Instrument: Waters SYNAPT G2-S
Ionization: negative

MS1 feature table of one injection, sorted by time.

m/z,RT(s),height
413.233,558,3.0e3
455.187,558,3.4e2
410.244,558,3.3e2
478.847,558,3.1e2
443.298,562,6.2e2
375.194,562,6.0e2
154.947,562,5.9e2
769.503,562,4.1e2
746.460,562,3.3e2
301.056,562,3.3e2
267.145,562,2.7e2
777.371,566,6.2e2
212.002,566,4.8e2
510.883,566,4.7e2
503.163,566,4.1e2
778.515,566,3.7e2
161.045,566,3.5e2
136.892,570,2.9e3
194.906,570,2.6e3
114.934,570,1.5e3
188.986,570,1.1e3
245.012,570,9.2e2
135.895,570,8.8e2
100.926,570,8.0e2
204.981,570,6.6e2
217.854,570,5.3e2
195.906,570,5.2e2
176.895,570,3.8e2
677.436,570,3.7e2
342.144,575,1.6e3
118.927,575,1.2e3
256.846,575,9.0e2
195.051,575,8.1e2
387.113,575,6.6e2
191.020,575,6.2e2
179.056,575,6.1e2
377.086,575,5.5e2
199.851,575,5.1e2
104.954,575,5.1e2
331.267,575,4.9e2
